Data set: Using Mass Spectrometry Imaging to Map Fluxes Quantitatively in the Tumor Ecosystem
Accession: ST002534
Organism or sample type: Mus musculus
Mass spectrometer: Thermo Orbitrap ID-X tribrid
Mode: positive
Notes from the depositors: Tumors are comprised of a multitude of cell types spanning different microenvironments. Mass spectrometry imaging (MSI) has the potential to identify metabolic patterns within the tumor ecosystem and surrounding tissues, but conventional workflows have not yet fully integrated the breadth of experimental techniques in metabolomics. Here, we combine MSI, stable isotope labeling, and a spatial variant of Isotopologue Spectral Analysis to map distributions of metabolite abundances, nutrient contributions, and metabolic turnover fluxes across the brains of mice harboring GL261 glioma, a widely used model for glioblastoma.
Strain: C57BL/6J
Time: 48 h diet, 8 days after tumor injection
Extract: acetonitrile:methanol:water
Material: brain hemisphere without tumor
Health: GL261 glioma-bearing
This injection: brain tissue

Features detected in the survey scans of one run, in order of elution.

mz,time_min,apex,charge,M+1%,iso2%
427.378,8.54,2.4e3,-,-,-
360.921,8.54,2.4e3,-,-,-
88.111,8.58,4.7e4,-,-,-
81.044,8.58,2.1e4,-,-,-
606.085,8.58,1.3e4,1,15,-
100.076,8.58,7.1e3,-,-,-
236.934,8.58,6.8e3,-,-,-
145.986,8.58,6.3e3,-,-,-
217.998,8.58,3.0e3,-,-,-
74.096,8.61,4.1e4,-,-,-
113.107,8.61,5.3e3,-,-,-
72.081,8.61,3.7e3,-,-,-
250.038,8.61,2.7e3,-,-,-
93.045,8.64,7.2e3,-,-,-
188.070,8.64,6.7e3,-,-,-
203.183,8.64,3.1e3,-,-,-
198.149,8.64,2.9e3,-,-,-
290.269,8.64,2.7e3,-,-,-
665.583,8.64,2.3e3,-,-,-
394.891,8.67,4.4e4,-,-,-
92.036,8.67,1.6e4,-,-,-
190.107,8.67,9.5e3,-,-,-
566.846,8.67,6.1e3,-,-,-
528.886,8.67,5.9e3,-,-,-
374.910,8.67,4.3e3,-,-,-
151.096,8.67,3.8e3,-,-,-
126.066,8.67,3.2e3,-,-,-
276.989,8.67,2.4e3,-,-,-
145.134,8.71,1.2e4,-,-,-
87.044,8.71,9.5e3,-,-,-
148.060,8.71,7.9e3,-,-,-
131.118,8.71,6.7e3,-,-,-
90.055,8.71,6.3e3,-,-,-
123.080,8.71,4.9e3,-,-,-
306.075,8.71,4.8e3,-,-,-
125.071,8.71,4.1e3,-,-,-
99.055,8.71,4.0e3,-,-,-
173.081,8.71,3.3e3,-,-,-
572.850,8.71,3.1e3,-,-,-
111.080,8.71,2.6e3,-,-,-
80.049,8.74,1.9e4,-,-,-
114.091,8.74,9.3e3,-,-,-
116.143,8.74,8.1e3,-,-,-
139.018,8.74,6.0e3,-,-,-
406.146,8.74,6.0e3,-,-,-
106.052,8.74,5.1e3,-,-,-
154.123,8.74,4.3e3,-,-,-
103.131,8.74,4.2e3,-,-,-
100.112,8.74,4.1e3,-,-,-
133.063,8.74,3.2e3,-,-,-
551.884,8.74,2.9e3,-,-,-
167.154,8.74,2.3e3,-,-,-
93.040,8.77,1.2e4,-,-,-
95.060,8.77,7.9e3,-,-,-
88.076,8.77,5.1e3,-,-,-
132.102,8.77,4.4e3,-,-,-
245.027,8.77,4.4e3,-,-,-
596.852,8.77,2.9e3,-,-,-
235.966,8.77,2.7e3,-,-,-
100.039,8.77,2.0e3,-,-,-
174.128,8.77,2.0e3,-,-,-
136.062,8.80,2.3e4,-,-,-
93.045,8.80,6.7e3,-,-,-
103.956,8.80,4.8e3,-,-,-
145.985,8.80,4.1e3,-,-,-
74.060,8.80,2.9e3,-,-,-
734.569,8.80,2.2e3,-,-,-
132.075,8.83,1.3e4,-,-,-
115.087,8.83,9.9e3,-,-,-
148.060,8.83,9.3e3,-,-,-
527.034,8.83,9.0e3,-,-,-
516.967,8.83,7.7e3,-,-,-
273.917,8.83,6.8e3,-,-,-
100.076,8.83,6.5e3,-,-,-
84.044,8.83,5.6e3,-,-,-
134.117,8.83,3.4e3,-,-,-
228.196,8.83,2.7e3,-,-,-
124.076,8.83,2.6e3,-,-,-
110.071,8.87,1.6e4,-,-,-
83.060,8.87,8.0e3,-,-,-
113.107,8.87,5.0e3,-,-,-
112.076,8.87,3.5e3,-,-,-
238.935,8.87,2.2e3,-,-,-
178.122,8.87,2.2e3,-,-,-
74.096,8.90,4.9e4,-,-,-
114.066,8.90,3.8e4,-,-,-
202.180,8.90,2.1e4,-,-,-
138.091,8.90,1.9e4,-,-,-
90.091,8.90,1.8e4,-,-,-
121.086,8.90,1.3e4,-,-,-
123.964,8.90,1.0e4,-,-,-
158.154,8.90,9.2e3,-,-,-
112.051,8.90,9.1e3,-,-,-
237.937,8.90,4.1e3,-,-,-
792.747,8.90,3.6e3,-,-,-
108.081,8.90,3.1e3,-,-,-
193.143,8.90,2.8e3,-,-,-
476.840,8.90,2.8e3,-,-,-
98.984,8.93,4.7e4,-,-,-
260.197,8.93,1.7e4,-,-,-
